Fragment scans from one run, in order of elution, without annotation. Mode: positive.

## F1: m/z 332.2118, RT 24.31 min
> 15 %: 98.9845	260.8746	269.2667	270.2696	303.8675	304.8643	332.2122. ≤ 15 %: 57.0705	176.9889	180.8639	210.0555	240.2686	241.8662	242.8638	258.8769	259.8778	268.2632	271.2726	285.8566	286.8537	302.8664	322.8387.

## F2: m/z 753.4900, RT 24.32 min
> 15 %: 585.4271	613.4593	725.4944	726.4987	753.4870. ≤ 15 %: 89.0602	138.8172	165.9052	169.0721	417.2946	433.2196	520.2162	532.3424	555.9222	586.4303	640.4615	668.4630	707.4880	710.4827.

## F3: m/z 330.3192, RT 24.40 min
> 15 %: 98.9845	268.2632	269.2665. ≤ 15 %: 258.8769	270.2697	302.8671.

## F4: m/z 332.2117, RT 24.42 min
> 15 %: 98.9846	260.8747	269.2667	270.2698	304.8646	332.2123. ≤ 15 %: 57.0705	91.0547	100.9885	176.9895	180.8645	210.0557	228.0669	242.8634	258.8773	259.8779	268.2636	271.2725	285.8561	286.8540	302.8663	303.8678.

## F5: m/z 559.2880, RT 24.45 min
> 15 %: 59.0499	559.2892. ≤ 15 %: 57.0343	99.0807	117.0911	133.0876	175.1343.

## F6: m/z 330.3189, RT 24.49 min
> 15 %: 268.2632	269.2665. ≤ 15 %: 98.9845	258.8769	270.2695	284.8557	302.8669	330.3177.

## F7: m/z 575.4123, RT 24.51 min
> 15 %: 575.4137. ≤ 15 %: 89.0604	116.0975	270.8771	429.2769.

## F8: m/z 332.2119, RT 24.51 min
> 15 %: 98.9845	260.8745	269.2666	270.2696	304.8644	332.2122. ≤ 15 %: 91.0546	100.9887	176.9887	180.8634	210.0560	228.0670	240.2680	242.8631	258.8767	259.8775	268.2628	271.2719	285.8554	286.8538	302.8661	303.8672.

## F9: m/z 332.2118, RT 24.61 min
> 15 %: 98.9846	260.8747	269.2667	270.2697	303.8671	304.8644	332.2123. ≤ 15 %: 66.9209	91.0546	176.9886	180.8639	210.0568	241.8675	242.8636	258.8777	259.8776	268.2635	271.2718	285.8564	286.8539	302.8669	322.8382.

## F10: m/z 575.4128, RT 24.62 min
> 15 %: 575.4134. ≤ 15 %: 59.0499	223.7446	223.8051	270.8778	273.2215	310.0637	468.2724	475.2625.

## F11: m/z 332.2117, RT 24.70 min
> 15 %: 98.9845	260.8745	269.2666	270.2697	304.8643	332.2122. ≤ 15 %: 66.9940	91.0546	176.9377	176.9892	180.8634	210.0556	240.2688	242.8634	258.8776	259.8780	268.2633	271.2724	285.8573	286.8537	302.8669	303.8670.

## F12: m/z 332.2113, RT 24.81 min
> 15 %: 98.9845	260.8745	269.2665	270.2696	304.8643	332.2121. ≤ 15 %: 66.9914	174.9394	176.9889	180.8637	210.0558	228.0666	241.8669	242.8632	258.8774	259.8777	268.2634	271.2717	285.8570	286.8538	302.8652	303.8672.

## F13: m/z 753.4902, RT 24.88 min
> 15 %: 585.4258	586.4279	613.4583	725.4958	753.4875. ≤ 15 %: 100.1031	356.7854	472.0177	549.9262	614.4629	668.4647	726.5004.

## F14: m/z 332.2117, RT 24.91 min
> 15 %: 98.9844	260.8745	269.2664	270.2695	304.8642	332.2119. ≤ 15 %: 91.0548	174.9393	176.9378	176.9891	180.8637	210.0551	228.0663	242.8635	258.8771	259.8774	268.2630	271.2723	285.8555	286.8534	302.8671	303.8674.

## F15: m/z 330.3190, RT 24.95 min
> 15 %: 98.9846	268.2632	269.2666. ≤ 15 %: 258.8768	270.2700	302.8668	330.3184.

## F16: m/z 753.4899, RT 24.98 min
> 15 %: 585.4257	613.4573	725.4946. ≤ 15 %: 86.0355	180.0888	433.2216	586.4301	611.4395	613.3655	640.4683	668.4642	682.4835	710.4827	726.4999	753.4928.

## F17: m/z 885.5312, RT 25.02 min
> 15 %: 585.4196	717.4659	725.4949	726.5000	885.5302. ≤ 15 %: 137.8166	356.8622	456.6990	496.8654	613.4525	718.4713	743.4711	753.4861	800.5063	877.0670.

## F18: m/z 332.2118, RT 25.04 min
> 15 %: 98.9845	260.8746	269.2667	270.2696	304.8645	332.2122. ≤ 15 %: 66.9932	91.0545	176.9380	176.9890	180.8641	210.0560	240.2681	242.8638	258.8760	259.8774	268.2633	271.2717	285.8563	286.8538	302.8667	303.8669.

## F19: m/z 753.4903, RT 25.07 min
> 15 %: 585.4261	613.4567	725.4949. ≤ 15 %: 169.0716	180.0879	236.1290	433.2185	586.4309	611.4367	614.4587	630.4845	640.4660	668.4621	682.4883	710.4841	726.4969	753.4919.

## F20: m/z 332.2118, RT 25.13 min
> 15 %: 98.9845	260.8745	269.2666	270.2697	304.8645	332.2123. ≤ 15 %: 57.0705	91.0547	174.9389	176.9887	180.8632	210.0562	242.8627	258.8766	259.8774	268.2633	271.2720	285.8558	286.8536	302.8662	303.8675.

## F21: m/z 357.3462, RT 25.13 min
> 15 %: 60.0452	296.2944	338.3412. ≤ 15 %: 57.0707	67.0552	69.0704	71.0864	81.0704	83.0860	91.0579	95.0860	97.1014	109.1018	111.1176	257.0992	291.1107	296.2252	297.2977	300.8686	320.3305	339.3447	357.3482.

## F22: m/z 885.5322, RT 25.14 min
> 15 %: 585.4285	717.4675	725.4944	726.4940	885.5369. ≤ 15 %: 69.0214	95.0570	113.9759	180.0881	329.9576	379.9717	530.1487	613.4545	626.7095	683.4965	718.4656	753.4866	800.5013.

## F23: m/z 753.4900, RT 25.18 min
> 15 %: 585.4256	613.4576	725.4937	753.4929. ≤ 15 %: 210.1454	334.1489	586.4292	611.4404	640.4702	668.4601	682.4924	707.4688	710.4781	726.4943.

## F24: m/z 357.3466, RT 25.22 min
> 15 %: 60.0452	296.2945. ≤ 15 %: 57.0710	69.0710	83.0866	91.0578	95.0859	97.1020	109.1021	257.1004	271.8899	287.0070	291.1122	296.2243	297.2973	309.1209	338.3413	339.3456	357.3446.

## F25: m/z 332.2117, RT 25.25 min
> 15 %: 98.9845	260.8747	269.2665	270.2696	304.8643	332.2121. ≤ 15 %: 91.0545	100.9888	174.9392	176.9888	180.8634	210.0562	228.0663	242.8636	258.8775	259.8774	268.2632	271.2722	285.8572	286.8536	302.8665	303.8673.

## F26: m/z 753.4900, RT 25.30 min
> 15 %: 585.4268	613.4544	725.4935	753.4932. ≤ 15 %: 86.0352	236.9150	269.9068	586.4250	668.4550	726.4958.

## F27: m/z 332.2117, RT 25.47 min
> 15 %: 98.9845	260.8745	269.2664	270.2696	304.8643	332.2122. ≤ 15 %: 66.9892	100.9885	174.9395	176.9888	180.8641	210.0560	240.2686	242.8641	258.8770	259.8773	268.2632	271.2727	285.8569	286.8537	302.8657	303.8671.

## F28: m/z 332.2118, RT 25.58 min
> 15 %: 98.9846	260.8747	269.2666	270.2697	304.8645	332.2123. ≤ 15 %: 57.0705	74.0607	91.0547	176.9385	176.9891	180.8633	210.0562	242.8643	258.8768	259.8777	268.2634	271.2719	285.8566	286.8537	302.8679	303.8671.

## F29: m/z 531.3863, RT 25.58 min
> 15 %: 531.3866. ≤ 15 %: 57.0707	69.0704	86.0968	89.0602	90.9770	104.1071	168.0785	272.8751	353.1721	354.1784	362.7842.

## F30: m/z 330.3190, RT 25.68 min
> 15 %: 98.9845	268.2632	269.2664. ≤ 15 %: 258.8770	270.2696	284.8559	302.8665	330.3178.

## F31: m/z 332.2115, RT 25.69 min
> 15 %: 98.9845	260.8746	269.2666	270.2697	304.8644	332.2121. ≤ 15 %: 57.0705	74.0607	174.9393	176.9376	176.9892	180.8642	210.0562	242.8638	258.8773	259.8770	268.2633	271.2728	285.8569	286.8536	302.8663	303.8676.

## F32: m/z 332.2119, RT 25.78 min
> 15 %: 98.9846	260.8747	269.2667	270.2697	304.8646	332.2123. ≤ 15 %: 91.0547	174.9395	176.9888	210.0562	228.0671	240.2674	241.8670	242.8641	258.8762	259.8776	268.2632	271.2728	285.8572	286.8539	302.8663	303.8671.

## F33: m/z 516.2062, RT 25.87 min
> 15 %: 221.9503	277.9764. ≤ 15 %: 59.0499	71.0861	89.0600	104.1072	203.9401	218.9399	220.9371	223.9468	234.9345	239.9610	259.9667	279.9731	301.1315	362.7829	422.1940	453.1186	455.1387	473.1490.

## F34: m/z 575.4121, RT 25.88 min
> 15 %: 575.4139. ≤ 15 %: 104.1072	305.7128	495.1397.

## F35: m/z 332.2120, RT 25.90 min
> 15 %: 98.9845	260.8747	269.2667	270.2697	304.8644	332.2122. ≤ 15 %: 57.0706	174.9395	176.9888	180.8637	210.0562	240.2689	241.8664	242.8637	258.8774	259.8778	268.2634	271.2726	285.8572	286.8542	302.8657	303.8676.

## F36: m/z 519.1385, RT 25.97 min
> 15 %: 91.0581	104.1073	167.0555	184.0731	223.9471	224.9485	225.9462	279.9735	281.9718	299.0613	344.9767	459.2471	500.4802. ≤ 15 %: 149.0444	239.0946	280.9731	281.0504	300.0621	359.0287	364.7796	429.2809	501.4813.

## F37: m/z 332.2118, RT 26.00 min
> 15 %: 98.9846	260.8748	269.2664	270.2698	304.8645	332.2124. ≤ 15 %: 176.9889	180.8639	210.0562	242.8642	258.8773	259.8775	268.2636	271.2729	285.8551	286.8536	302.8658	303.8672.

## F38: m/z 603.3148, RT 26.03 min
> 15 %: 603.3121. ≤ 15 %: 59.0498	89.0600	90.9771	104.1072	108.1077	273.0114	346.2659	455.2495	483.3629	523.3492.

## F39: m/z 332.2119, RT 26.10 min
> 15 %: 98.9845	260.8746	269.2665	270.2697	303.8674	304.8644	332.2123. ≤ 15 %: 91.0545	174.9396	176.9378	176.9889	180.8637	210.0560	241.8674	242.8637	258.8768	259.8777	268.2636	271.2726	285.8572	286.8539	302.8658.

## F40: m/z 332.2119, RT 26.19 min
> 15 %: 98.9845	260.8748	269.2666	270.2697	304.8644	332.2121. ≤ 15 %: 174.9389	176.9890	210.0563	241.8677	242.8636	258.8771	259.8773	268.2632	271.2722	285.8569	286.8539	302.8674	303.8669	319.2123.

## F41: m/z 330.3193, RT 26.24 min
> 15 %: 98.9845	268.2632	269.2665. ≤ 15 %: 258.8769	270.2697	284.8561	302.8667	330.3182.

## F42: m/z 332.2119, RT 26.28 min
> 15 %: 98.9845	260.8746	269.2667	270.2696	304.8645	332.2122. ≤ 15 %: 100.9887	174.9387	176.9889	180.8627	210.0560	228.0664	242.8637	258.8770	259.8775	268.2635	271.2722	285.8564	286.8537	302.8657	303.8671	319.2115.

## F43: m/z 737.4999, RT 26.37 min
> 15 %: 737.5005. ≤ 15 %: 97.0991	299.9897	425.3180	548.5244.

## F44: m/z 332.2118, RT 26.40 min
> 15 %: 98.9845	260.8745	269.2665	270.2697	304.8644	332.2121. ≤ 15 %: 100.9887	174.9392	176.9892	180.8636	210.0558	228.0664	242.8638	258.8778	259.8777	268.2632	271.2719	285.8559	286.8539	302.8667	303.8676	319.2119.

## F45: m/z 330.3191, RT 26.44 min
> 15 %: 268.2633	269.2666. ≤ 15 %: 98.9845	258.8771	270.2697	302.8667	330.3186.

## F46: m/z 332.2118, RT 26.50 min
> 15 %: 98.9845	260.8748	269.2666	270.2697	303.8672	304.8642	332.2121. ≤ 15 %: 174.9391	176.9380	176.9889	180.8632	210.0561	228.0665	242.8635	258.8764	259.8775	268.2634	271.2726	285.8579	286.8537	302.8666	319.2105.

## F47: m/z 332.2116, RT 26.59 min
> 15 %: 98.9844	260.8745	269.2664	270.2695	304.8643	332.2120. ≤ 15 %: 57.0703	66.8941	174.9386	176.9887	180.8634	210.0556	242.8633	258.8780	259.8776	268.2630	271.2725	285.8569	286.8537	302.8640	303.8670	319.2118.

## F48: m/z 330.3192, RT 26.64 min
> 15 %: 268.2632	269.2664. ≤ 15 %: 98.9845	258.8770	302.8668	330.3179.

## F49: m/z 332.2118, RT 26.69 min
> 15 %: 98.9845	260.8745	269.2664	270.2696	304.8644	332.2121. ≤ 15 %: 174.9390	176.9889	180.8640	210.0567	241.8675	242.8631	256.1303	258.8774	259.8775	268.2635	271.2724	285.8569	286.8535	302.8648	303.8667	319.2113.

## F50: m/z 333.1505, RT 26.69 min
> 15 %: 98.9845	260.8746	286.8536	304.8643	319.2114	333.1510. ≤ 15 %: 57.0705	90.9480	174.9389	176.9381	176.9884	180.8636	242.8636	256.1300	261.8763	269.2664	271.2723	287.8549	301.2012	305.8660	320.2137	331.1352.

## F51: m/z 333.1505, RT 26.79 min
> 15 %: 98.9845	260.8748	286.8539	304.8645	319.2117	333.1512. ≤ 15 %: 67.0014	91.0546	164.9994	168.9948	176.9884	180.8632	199.0045	217.0672	242.8639	256.1299	261.8767	271.2726	301.2000	305.8657	320.2130	331.1350.

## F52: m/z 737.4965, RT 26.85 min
> 15 %: 737.4990. ≤ 15 %: 172.9723	178.8044	240.7399	450.9406	488.8052	574.4015.

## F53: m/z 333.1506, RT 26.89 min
> 15 %: 98.9845	260.8745	286.8534	304.8642	319.2112	333.1507. ≤ 15 %: 67.0035	90.9481	164.9993	176.9378	176.9890	180.8637	199.0047	203.0510	217.0670	242.8636	261.8759	271.2727	301.1998	305.8657	320.2133	331.1344.

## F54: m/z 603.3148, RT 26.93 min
> 15 %: 603.3122. ≤ 15 %: 59.0497	87.0446	99.0809	99.1197	105.8505	323.1974	483.3595.

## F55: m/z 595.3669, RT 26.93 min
> 15 %: 277.2161	317.1780	323.1339	335.1895	341.1451. ≤ 15 %: 57.0704	59.0498	81.0705	83.0677	89.0603	91.0576	139.0154	161.0956	175.1483	226.9052	256.9134	259.2063	309.2047	317.1439	323.1951	342.1477	359.1497.

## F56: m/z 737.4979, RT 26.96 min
> 15 %: 737.5001. ≤ 15 %: 52.9941	59.0501	89.0993	90.9769	178.8999	200.0982	314.7287	506.3689.

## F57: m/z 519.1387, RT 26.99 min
> 15 %: 91.0580	149.0446	167.0553	184.0732	223.9469	225.9459	279.9727	299.0610	341.1453	343.1428	344.9756	345.1414. ≤ 15 %: 73.0472	104.1073	224.9480	277.2148	281.0491	281.9706	333.1497	344.1447	359.0264	500.4825.

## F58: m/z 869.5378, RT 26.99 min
> 15 %: 869.5392. ≤ 15 %: 90.9770	171.9731	472.8807	610.2566	737.4956.

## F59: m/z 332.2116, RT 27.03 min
> 15 %: 98.9845	260.8746	269.2666	270.2697	304.8645	332.2123. ≤ 15 %: 57.0705	176.9891	180.8636	210.0561	241.8663	242.8638	258.8771	259.8777	268.2630	271.2731	285.8575	286.8541	301.2009	302.8665	303.8673	319.2112.

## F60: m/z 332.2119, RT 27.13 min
> 15 %: 98.9846	260.8748	269.2666	270.2698	304.8645	332.2123. ≤ 15 %: 57.0705	95.0859	174.9392	176.9889	180.8638	210.0561	242.8633	258.8773	259.8775	268.2631	271.2724	285.8560	286.8541	302.8680	303.8674	319.2118.

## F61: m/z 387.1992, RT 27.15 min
> 15 %: 149.0233	212.9523	223.0442	256.9416	274.9527	287.1461	387.1968. ≤ 15 %: 57.0706	59.0499	59.0612	60.0816	69.0707	130.9820	144.9974	209.0291	211.0445	230.9622	247.0945	263.0890	275.9567	278.8675	321.1400.

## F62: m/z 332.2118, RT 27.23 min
> 15 %: 98.9846	260.8747	269.2668	270.2699	304.8646	332.2123. ≤ 15 %: 57.0706	176.9888	180.8635	210.0563	241.8668	242.8645	258.8770	259.8774	268.2637	271.2721	285.8566	286.8538	302.8667	303.8674	319.2117.

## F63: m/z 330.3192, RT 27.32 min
> 15 %: 268.2632	269.2665. ≤ 15 %: 98.9845	258.8770	270.2697	302.8666	330.3178.

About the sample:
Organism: Bathymodiolus brooksi
Mass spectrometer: Q Exactive
Study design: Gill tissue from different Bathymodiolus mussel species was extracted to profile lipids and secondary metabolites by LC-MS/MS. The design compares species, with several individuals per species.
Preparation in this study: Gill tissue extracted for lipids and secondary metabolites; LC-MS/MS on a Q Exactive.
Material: gill tissue
Title: Bathymodiolus comp
MassIVE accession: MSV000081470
